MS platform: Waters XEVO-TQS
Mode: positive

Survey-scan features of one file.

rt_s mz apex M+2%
280 497.821 2.3e7 -
280 461.968 2.1e7 -
280 481.559 2.1e7 -
280 462.352 2.1e7 -
280 533.482 2.1e7 -
280 533.546 2.0e7 -
280 532.842 1.8e7 -
280 462.416 1.6e7 -
280 144.312 1.3e7 -
280 800.829 9.2e6 -
280 616.966 5.6e6 -
282 222.308 4.0e6 -
287 292.744 6.6e6 -
287 784.632 5.4e6 -
289 237.036 4.8e6 -
289 615.557 4.2e6 -
291 496.348 1.6e7 -
291 496.028 1.3e7 -
291 234.795 5.1e6 -
293 292.680 4.7e6 -
293 617.094 4.6e6 -
295 326.743 5.3e6 -
295 182.158 5.1e6 -
295 227.367 4.5e6 -
295 327.192 3.9e6 -
297 144.248 2.2e7 -
297 238.252 1.2e7 -
297 238.380 1.2e7 -
297 228.455 7.9e6 -
297 143.992 6.6e6 -
297 73.995 6.4e6 -
297 182.286 4.0e6 -
297 170.823 3.7e6 -
299 144.184 1.4e7 -
299 144.120 1.0e7 -
299 234.538 7.8e6 -
299 74.123 7.0e6 -
299 73.867 6.7e6 -
299 227.943 6.5e6 -
299 74.379 6.4e6 -
299 148.346 6.1e6 -
299 227.879 5.9e6 -
299 227.815 4.9e6 -
301 144.312 3.2e7 -
301 74.059 8.1e6 -
301 781.431 7.5e6 -
301 74.251 7.4e6 -
301 73.675 5.9e6 -
301 73.739 5.8e6 -
301 327.000 5.5e6 -
301 228.647 4.9e6 -
301 100.445 4.8e6 -
301 326.679 4.5e6 -
301 171.208 4.3e6 -
301 236.972 4.3e6 -
303 780.023 1.1e7 -
303 100.380 7.5e6 -
303 293.064 6.4e6 -
303 143.928 5.9e6 -
303 237.228 5.2e6 -
303 237.292 5.1e6 -
305 464.337 1.6e7 -
305 464.080 1.6e7 -
305 464.465 1.6e7 -
305 463.824 1.6e7 -
305 464.209 1.5e7 -
305 464.145 1.5e7 -
305 463.888 1.4e7 -
305 782.391 1.3e7 -
305 783.032 1.2e7 -
305 782.776 1.2e7 -
305 464.785 1.2e7 -
305 779.959 7.9e6 -
305 780.983 7.4e6 -
305 781.687 6.7e6 -
305 781.047 6.5e6 -
305 780.855 6.3e6 -
305 237.100 5.5e6 -
307 758.577 5.9e7 -
307 759.025 4.1e7 -
307 758.833 4.0e7 -
307 758.897 3.8e7 -
307 759.089 3.8e7 -
307 759.217 3.8e7 -
307 759.281 3.5e7 -
307 759.409 3.4e7 -
307 759.473 3.3e7 -
307 759.665 3.0e7 -
307 759.537 3.0e7 -
307 759.601 2.6e7 -
307 760.113 2.4e7 -
307 759.793 2.1e7 -
307 759.857 2.0e7 -
307 757.808 7.3e6 -
307 781.943 7.0e6 -
307 292.936 6.9e6 -
307 292.872 6.2e6 -
307 293.320 5.2e6 -
309 758.513 6.0e7 -
309 758.321 5.8e7 -
309 758.384 5.5e7 -
309 758.641 5.5e7 -
309 758.192 4.7e7 -
309 758.128 4.3e7 -
309 758.064 4.2e7 -
309 758.000 3.8e7 -
309 757.936 2.7e7 -
309 760.369 2.7e7 -
309 759.729 1.9e7 -
309 760.689 1.9e7 -
309 757.872 1.4e7 -
309 761.522 1.0e7 -
311 759.921 2.0e7 -
311 780.279 1.3e7 -
311 782.712 1.0e7 -
311 780.471 9.9e6 -
311 615.621 9.5e6 -
311 784.568 8.6e6 -
311 780.407 8.5e6 -
311 780.087 8.3e6 -
311 780.151 8.1e6 -
311 784.440 7.6e6 -
311 182.030 7.4e6 -
311 616.966 7.3e6 -
311 780.727 7.3e6 -
311 780.663 6.2e6 -
311 617.158 6.2e6 -
311 807.166 6.1e6 -
313 758.449 5.2e7 -
313 760.625 2.0e7 -
313 807.999 1.4e7 -
313 806.526 1.2e7 -
313 806.270 1.1e7 -
313 806.462 1.1e7 -
313 780.599 1.0e7 -
313 806.206 1.0e7 -
313 616.517 9.5e6 -
313 806.078 9.3e6 -
313 806.590 9.3e6 -
313 808.383 9.2e6 -
313 808.639 9.2e6 -
313 808.447 9.1e6 -
313 780.535 8.7e6 -
313 808.127 8.6e6 -
313 808.191 8.6e6 -
313 806.718 8.6e6 -
313 806.654 8.2e6 -
313 616.838 7.7e6 -
313 806.846 6.6e6 -
313 809.087 6.5e6 -
315 758.257 5.2e7 -
315 758.705 4.8e7 -
315 758.769 4.3e7 -
315 758.961 3.9e7 -
315 759.153 3.7e7 -
315 759.345 3.4e7 -
315 760.433 2.4e7 -
315 760.049 2.3e7 -
315 759.985 2.1e7 -
315 760.753 1.8e7 -
315 782.199 1.4e7 -
315 782.327 1.3e7 -
315 782.520 1.3e7 -
315 782.007 1.2e7 -
315 760.945 1.2e7 -
315 782.583 1.1e7 -
315 764.402 9.2e6 -
315 764.530 8.7e6 -
315 806.398 8.0e6 -
315 764.274 7.9e6 -
315 810.367 7.8e6 -
315 808.063 7.6e6 -
315 765.299 7.2e6 -
315 811.136 5.7e6 -
317 760.177 2.8e7 -
317 760.305 2.7e7 -
317 760.561 2.6e7 -
317 760.497 2.6e7 -
317 760.241 2.5e7 -
317 760.817 2.0e7 -
317 761.073 1.8e7 -
317 761.137 1.8e7 -
317 761.201 1.7e7 -
317 761.009 1.7e7 -
317 761.265 1.6e7 -
317 760.881 1.6e7 -
317 783.352 1.5e7 -
317 782.263 1.5e7 -
317 782.135 1.5e7 -
317 782.456 1.5e7 -
317 783.160 1.3e7 -
317 764.338 1.3e7 -
317 761.329 1.3e7 -
317 783.224 1.3e7 -
317 782.647 1.2e7 -
317 782.071 1.2e7 -
317 761.393 1.2e7 -
317 784.184 1.1e7 -
317 783.096 1.0e7 -
317 761.457 1.0e7 -
